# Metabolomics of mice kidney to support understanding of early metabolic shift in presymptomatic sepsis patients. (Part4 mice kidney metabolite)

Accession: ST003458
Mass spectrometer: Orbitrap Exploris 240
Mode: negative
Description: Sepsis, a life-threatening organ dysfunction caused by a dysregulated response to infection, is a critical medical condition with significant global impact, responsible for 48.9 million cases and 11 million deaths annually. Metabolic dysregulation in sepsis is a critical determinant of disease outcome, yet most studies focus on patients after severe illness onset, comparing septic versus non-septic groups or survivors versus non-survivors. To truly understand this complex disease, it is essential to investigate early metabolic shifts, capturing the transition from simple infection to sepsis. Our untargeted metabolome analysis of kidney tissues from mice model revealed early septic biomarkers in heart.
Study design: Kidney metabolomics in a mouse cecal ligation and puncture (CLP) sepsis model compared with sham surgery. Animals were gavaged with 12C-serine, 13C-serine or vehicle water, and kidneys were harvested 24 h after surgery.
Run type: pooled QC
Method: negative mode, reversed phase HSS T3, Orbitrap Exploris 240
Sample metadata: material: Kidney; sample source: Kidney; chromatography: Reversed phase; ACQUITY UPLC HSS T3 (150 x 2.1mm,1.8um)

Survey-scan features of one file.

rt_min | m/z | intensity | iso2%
7.04 | 559.242 | 8.9e4 | -
7.04 | 476.201 | 7.8e4 | -
7.04 | 410.189 | 6.5e4 | -
7.04 | 303.102 | 5.9e4 | -
7.05 | 217.108 | 3.0e5 | -
7.05 | 822.404 | 1.5e5 | -
7.05 | 812.376 | 1.0e5 | -
7.05 | 157.087 | 8.4e4 | -
7.05 | 225.008 | 6.8e4 | -
7.06 | 376.224 | 1.6e5 | -
7.06 | 392.183 | 8.8e4 | -
7.06 | 487.306 | 7.9e4 | -
7.06 | 531.207 | 6.5e4 | -
7.06 | 285.080 | 5.8e4 | -
7.06 | 443.215 | 5.3e4 | -
7.08 | 901.416 | 2.9e5 | -
7.08 | 405.215 | 1.5e5 | -
7.08 | 463.220 | 1.2e5 | -
7.08 | 182.989 | 8.6e4 | -
7.08 | 364.188 | 7.1e4 | -
7.08 | 514.325 | 6.4e4 | -
7.08 | 490.267 | 6.0e4 | -
7.09 | 555.302 | 1.3e5 | -
7.09 | 230.986 | 1.3e5 | -
7.09 | 287.056 | 1.2e5 | -
7.09 | 363.166 | 1.1e5 | -
7.09 | 255.087 | 1.0e5 | -
7.09 | 470.298 | 9.1e4 | -
7.09 | 348.192 | 8.0e4 | -
7.09 | 754.405 | 7.7e4 | -
7.09 | 584.291 | 7.1e4 | -
7.09 | 415.235 | 6.7e4 | -
7.09 | 357.259 | 6.5e4 | -
7.09 | 175.097 | 5.6e4 | -
7.09 | 417.214 | 5.4e4 | -
7.09 | 506.274 | 5.3e4 | -
7.09 | 516.304 | 5.2e4 | -
7.10 | 483.238 | 3.9e5 | 27
7.10 | 493.267 | 3.9e5 | -
7.10 | 144.045 | 3.5e5 | -
7.10 | 510.257 | 2.1e5 | -
7.10 | 447.261 | 2.1e5 | -
7.10 | 378.203 | 1.4e5 | -
7.10 | 836.410 | 1.3e5 | -
7.10 | 506.245 | 8.4e4 | -
7.10 | 406.199 | 6.9e4 | -
7.10 | 852.379 | 6.7e4 | -
7.10 | 412.187 | 5.6e4 | -
7.11 | 227.093 | 3.6e5 | -
7.11 | 261.134 | 3.3e5 | -
7.11 | 184.098 | 9.4e4 | -
7.11 | 257.103 | 5.5e4 | -
7.12 | 578.280 | 1.0e5 | -
7.12 | 656.295 | 9.9e4 | -
7.12 | 796.908 | 8.5e4 | -
7.12 | 642.334 | 7.8e4 | -
7.12 | 497.256 | 6.8e4 | -
7.12 | 574.347 | 6.6e4 | -
7.12 | 605.299 | 6.6e4 | -
7.12 | 588.306 | 5.9e4 | -
7.12 | 564.317 | 5.6e4 | -
7.12 | 214.109 | 5.6e4 | -
7.12 | 197.082 | 5.2e4 | -
7.13 | 505.304 | 3.5e5 | -
7.13 | 568.299 | 3.0e5 | -
7.13 | 843.902 | 2.1e5 | -
7.13 | 551.309 | 2.0e5 | -
7.13 | 564.286 | 1.9e5 | -
7.13 | 688.389 | 7.5e4 | -
7.13 | 473.298 | 7.0e4 | -
7.13 | 463.271 | 5.2e4 | -
7.14 | 443.288 | 1.2e5 | -
7.14 | 546.342 | 7.5e4 | -
7.14 | 955.518 | 7.3e4 | -
7.14 | 906.446 | 5.3e4 | -
7.15 | 513.304 | 1.1e5 | -
7.15 | 576.301 | 5.9e4 | -
7.16 | 356.255 | 3.5e5 | -
7.16 | 486.207 | 3.2e5 | -
7.16 | 498.330 | 2.2e5 | -
7.16 | 875.468 | 1.2e5 | -
7.16 | 435.209 | 8.4e4 | -
7.16 | 725.420 | 6.9e4 | -
7.16 | 408.193 | 6.4e4 | -
7.16 | 908.456 | 5.7e4 | -
7.16 | 427.293 | 5.6e4 | -
7.17 | 832.427 | 2.2e5 | -
7.17 | 490.217 | 1.6e5 | -
7.17 | 470.249 | 1.1e5 | -
7.17 | 116.035 | 6.0e4 | -
7.19 | 342.240 | 1.1e5 | -
7.19 | 195.103 | 9.2e4 | -
7.19 | 388.245 | 8.4e4 | -
7.19 | 151.113 | 7.2e4 | -
7.19 | 398.191 | 5.5e4 | -
7.19 | 676.334 | 5.3e4 | -
7.20 | 527.270 | 1.7e5 | -
7.20 | 789.344 | 1.2e5 | -
7.20 | 721.357 | 1.1e5 | -
7.20 | 449.254 | 1.1e5 | -
